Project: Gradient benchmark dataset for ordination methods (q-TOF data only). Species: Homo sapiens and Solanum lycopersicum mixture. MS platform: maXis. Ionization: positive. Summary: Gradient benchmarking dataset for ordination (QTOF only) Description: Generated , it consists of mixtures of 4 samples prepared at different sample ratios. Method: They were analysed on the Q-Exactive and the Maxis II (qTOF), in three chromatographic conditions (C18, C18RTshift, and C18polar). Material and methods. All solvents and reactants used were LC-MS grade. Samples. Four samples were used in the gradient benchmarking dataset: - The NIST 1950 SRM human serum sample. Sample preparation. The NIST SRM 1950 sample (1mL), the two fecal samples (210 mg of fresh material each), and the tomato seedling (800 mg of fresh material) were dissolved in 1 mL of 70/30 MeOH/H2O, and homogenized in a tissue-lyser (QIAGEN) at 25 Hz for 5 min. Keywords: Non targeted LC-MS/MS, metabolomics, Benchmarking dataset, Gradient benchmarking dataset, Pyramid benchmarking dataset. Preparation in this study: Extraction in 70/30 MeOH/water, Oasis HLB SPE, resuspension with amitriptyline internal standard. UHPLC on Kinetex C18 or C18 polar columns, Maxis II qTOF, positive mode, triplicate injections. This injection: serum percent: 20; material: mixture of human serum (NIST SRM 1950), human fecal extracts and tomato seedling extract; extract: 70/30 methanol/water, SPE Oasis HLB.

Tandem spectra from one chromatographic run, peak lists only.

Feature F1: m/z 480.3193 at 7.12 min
339.289:100
165.091:57
340.291:18
135.116:12
121.100:10
166.093:6
149.131:6
265.256:6
109.099:5
155.010:4

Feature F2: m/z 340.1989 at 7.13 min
131.048:100
112.074:54
179.129:37
164.105:33
161.059:22
103.052:19
138.091:16
109.101:9
105.070:8
340.199:8

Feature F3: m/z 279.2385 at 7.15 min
95.085:100
131.084:53
107.085:35
93.069:34
109.100:29
81.068:26
135.116:24
147.117:21
91.052:17
173.130:14

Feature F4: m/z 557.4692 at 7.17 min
173.131:100
161.131:95
131.086:75
231.210:75
175.146:67
415.365:65
539.442:62
119.084:48
201.165:48
303.245:44

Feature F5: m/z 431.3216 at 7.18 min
145.060:100
106.047:57
280.263:45
331.225:33
149.095:27
251.236:27
189.127:23
163.075:19
116.034:18
233.224:17

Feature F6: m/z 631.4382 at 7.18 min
335.189:100
353.200:71
336.192:22
317.175:14
354.204:8
371.205:6
184.075:5
353.139:5
319.231:4
318.183:4

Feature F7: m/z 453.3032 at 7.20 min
366.261:100
128.035:37
435.286:36
367.264:27
313.274:18
385.332:16
161.135:15
185.050:15
348.252:15
402.349:15

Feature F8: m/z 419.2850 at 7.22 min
335.189:100
353.200:39
317.185:30
165.088:26
417.263:25
339.222:24
359.254:23
317.248:17
105.072:16
337.203:14

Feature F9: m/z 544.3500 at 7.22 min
184.074:100
146.981:51
339.289:46
485.262:20
104.107:14
124.999:11
340.295:5
486.265:5
528.341:4
361.273:4

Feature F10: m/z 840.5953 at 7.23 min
544.333:100
485.265:85
146.979:62
545.340:31
339.289:27
487.271:15
486.271:11
104.105:8
340.290:7
443.183:6

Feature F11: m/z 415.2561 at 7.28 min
313.214:100
107.084:20
175.153:18
314.215:17
119.085:15
337.218:14
189.164:12
399.323:12
241.191:12
189.125:11

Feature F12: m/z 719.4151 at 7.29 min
491.260:100
469.207:64
492.265:27
97.025:18
159.084:15
394.262:15
251.124:14
307.231:14
193.120:14
393.267:13

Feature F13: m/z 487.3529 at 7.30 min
177.163:100
187.149:49
337.271:45
196.062:30
178.167:29
313.275:27
148.005:21
472.308:21
173.131:19
338.279:18

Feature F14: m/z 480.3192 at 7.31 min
339.289:100
165.091:39
308.291:20
340.294:19
166.094:7
265.253:7
155.010:6
109.100:5
205.125:5
95.082:4

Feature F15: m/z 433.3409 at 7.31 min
289.215:100
189.162:54
283.244:45
301.253:43
273.220:43
161.133:28
290.222:25
147.114:24
255.210:24
271.206:21

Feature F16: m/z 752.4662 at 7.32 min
308.090:100
179.049:63
165.090:39
233.058:26
309.095:20
162.020:12
427.358:9
245.064:6
310.091:6
166.091:4

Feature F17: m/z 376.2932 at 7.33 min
123.043:100
149.059:14
303.197:10
163.076:9
107.048:7
133.063:7
137.058:6
124.048:5
203.107:5
285.181:5

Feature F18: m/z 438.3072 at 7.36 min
266.284:100
284.294:19
267.288:18
155.010:6
285.300:5
364.258:5
420.280:3
268.293:2
84.078:2
158.095:2

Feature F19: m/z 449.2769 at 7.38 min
337.272:100
149.095:53
112.998:46
169.025:28
190.132:25
189.128:24
338.278:20
95.084:19
109.101:15
175.110:13

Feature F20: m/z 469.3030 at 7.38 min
155.009:100
98.984:33
229.048:16
201.164:11
173.022:11
337.274:11
189.162:10
205.157:9
149.094:8
189.126:7

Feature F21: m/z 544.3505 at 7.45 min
485.265:100
104.106:33
486.268:24
146.981:23
339.290:20
184.073:7
340.293:6
487.271:4
504.343:3
441.238:3

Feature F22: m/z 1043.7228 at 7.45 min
522.355:100
523.358:27
184.073:22
104.106:11
504.343:6
524.361:4
536.369:1
505.348:1
185.075:1
625.456:1

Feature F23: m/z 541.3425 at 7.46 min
485.263:100
104.106:40
339.290:22
146.982:20
144.081:11
504.344:10
475.215:7
184.073:7
486.267:6
339.219:4

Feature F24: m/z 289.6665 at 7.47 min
214.941:100
184.073:89
256.004:83
124.999:43
104.105:42
274.012:37
231.930:31
188.923:29
272.987:25
93.071:21

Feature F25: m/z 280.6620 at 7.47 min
184.073:100
104.106:51
216.980:45
190.962:31
228.978:21
136.931:20
198.969:20
172.953:19
124.999:18
154.943:18

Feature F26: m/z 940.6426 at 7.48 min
544.338:100
485.262:52
545.340:29
522.355:28
104.105:28
486.268:12
184.073:10
523.358:8
546.345:5
504.345:3

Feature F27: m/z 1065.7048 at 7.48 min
544.337:100
104.106:67
485.264:47
522.352:25
545.340:21
184.075:18
486.270:12
546.346:7
593.257:6
523.358:5

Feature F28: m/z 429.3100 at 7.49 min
411.290:100
267.175:64
393.279:50
229.160:44
412.294:33
297.219:29
315.232:28
185.133:26
191.143:21
285.181:21

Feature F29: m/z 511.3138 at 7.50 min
339.290:100
340.292:25
184.073:20
155.010:11
173.020:8
98.983:7
265.253:5
135.116:5
121.100:4
341.294:3

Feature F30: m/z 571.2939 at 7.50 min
486.189:100
192.101:58
310.145:50
338.140:49
373.111:46
201.054:44
336.161:37
487.194:34
112.076:31
345.111:26

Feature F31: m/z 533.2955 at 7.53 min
195.002:100
339.291:75
176.993:46
356.295:28
514.437:24
441.235:18
340.299:13
269.038:12
459.248:11
104.107:10

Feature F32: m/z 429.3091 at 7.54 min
411.289:100
111.079:61
229.157:49
267.174:48
201.164:47
393.280:44
147.116:39
107.084:38
149.095:38
315.232:37

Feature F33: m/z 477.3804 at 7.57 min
165.092:100
144.079:52
381.326:22
348.289:22
205.125:15
95.085:14
184.071:12
189.094:11
191.110:10
445.335:10

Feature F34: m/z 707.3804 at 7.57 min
416.305:100
249.141:89
579.134:89
386.297:86
367.194:85
114.068:84
325.158:84
356.988:82
389.223:80
95.045:79

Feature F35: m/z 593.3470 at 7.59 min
301.155:100
180.102:40
302.158:22
181.104:6
466.235:4
273.161:4
299.136:3
303.160:2
467.243:2
167.091:1

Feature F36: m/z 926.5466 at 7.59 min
484.224:100
371.135:95
597.305:54
485.226:37
668.341:33
456.230:29
343.143:29
274.087:28
598.310:22
669.344:19

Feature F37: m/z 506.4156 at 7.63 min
104.106:100
132.102:27
105.110:6
184.072:5
133.105:2
132.076:2
106.115:2
503.349:1
337.204:1
104.071:1

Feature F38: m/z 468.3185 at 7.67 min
327.289:100
155.009:45
328.293:21
296.298:15
98.982:10
95.086:7
229.046:7
159.111:6
175.153:6
173.021:5

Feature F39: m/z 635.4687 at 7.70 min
355.215:100
337.205:33
356.223:14
373.221:11
338.207:9
317.213:9
321.236:9
319.191:8
151.080:7
351.184:7

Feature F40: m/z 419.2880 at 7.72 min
417.265:100
357.242:54
317.243:26
369.190:21
337.208:17
147.117:16
333.180:12
275.235:11
165.088:10
321.146:10

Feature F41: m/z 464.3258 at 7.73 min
292.298:100
310.313:32
293.299:17
311.310:13
155.010:11
461.285:8
149.092:6
391.276:6
151.073:5
182.080:5

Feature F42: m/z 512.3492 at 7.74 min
184.073:100
136.039:71
339.290:53
494.326:47
154.049:36
341.282:32
495.331:28
104.109:21
324.273:19
147.115:19

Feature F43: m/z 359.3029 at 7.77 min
135.116:100
149.131:74
121.099:54
109.100:45
107.086:42
163.146:36
133.100:35
189.166:33
177.165:25
95.084:25

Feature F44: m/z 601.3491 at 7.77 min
341.305:100
342.308:25
155.010:12
98.982:8
173.021:7
261.038:6
335.074:4
267.266:3
243.032:3
95.083:2

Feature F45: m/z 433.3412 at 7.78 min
271.206:100
253.194:50
289.214:46
272.210:23
173.131:20
159.115:15
255.209:15
147.119:14
307.153:14
149.132:13

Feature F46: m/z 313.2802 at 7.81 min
119.085:100
95.085:98
109.099:86
105.068:82
121.102:80
91.053:79
107.084:70
93.068:58
133.100:50
147.117:40

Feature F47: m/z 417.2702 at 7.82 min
315.229:100
339.230:51
357.239:45
177.092:44
137.058:28
341.285:25
316.233:22
159.118:20
133.103:19
161.130:19

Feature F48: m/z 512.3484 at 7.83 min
184.073:100
236.091:81
177.126:64
494.326:60
135.116:57
341.283:54
136.038:46
189.163:36
154.050:35
107.083:31

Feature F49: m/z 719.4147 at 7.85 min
717.385:100
491.267:58
441.172:53
369.187:28
147.117:21
442.188:21
519.291:15
371.193:13
467.189:13
492.271:11

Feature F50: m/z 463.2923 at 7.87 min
337.275:100
338.277:19
109.100:14
155.012:13
127.015:12
98.983:11
151.076:11
95.083:10
183.039:9
263.237:8

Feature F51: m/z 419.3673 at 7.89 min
370.313:100
417.260:56
383.330:26
147.116:23
199.153:21
173.131:21
109.099:19
213.164:18
165.088:18
357.236:18

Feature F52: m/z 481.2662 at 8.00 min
275.153:100
165.092:88
205.123:43
293.170:41
337.270:31
107.086:31
189.128:31
322.056:28
151.075:26
479.314:26

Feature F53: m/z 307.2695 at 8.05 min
149.095:100
109.101:40
121.099:25
107.085:24
93.068:17
123.115:16
149.133:16
105.067:13
150.096:13
95.082:12

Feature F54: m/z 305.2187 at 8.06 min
149.095:100
150.099:11
121.099:10
109.100:7
95.082:7
93.070:6
123.116:5
105.069:4
151.106:3
107.084:3

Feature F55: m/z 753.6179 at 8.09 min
359.295:100
360.298:24
341.285:17
195.138:14
323.274:12
149.132:12
249.185:10
263.202:9
163.147:8
177.164:8

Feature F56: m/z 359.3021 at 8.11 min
135.116:100
149.132:81
121.101:67
107.085:56
109.100:49
95.085:44
163.148:35
133.100:28
93.068:25
195.138:24

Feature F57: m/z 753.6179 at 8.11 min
359.295:100
360.298:27
341.284:18
323.274:12
195.138:12
149.132:11
249.185:9
263.201:9
163.148:9
209.154:7

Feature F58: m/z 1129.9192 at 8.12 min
359.294:100
360.298:24
341.283:14
323.273:5
195.138:4
342.287:3
249.185:3
361.301:3
149.132:3
209.153:3

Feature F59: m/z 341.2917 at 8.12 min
323.274:100
213.163:75
187.147:72
227.181:51
135.117:49
107.085:44
161.133:41
145.101:40
119.084:36
147.116:36

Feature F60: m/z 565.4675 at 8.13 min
359.294:100
149.132:29
360.297:26
135.116:25
195.138:23
163.148:22
323.274:21
249.185:20
341.284:18
209.153:18
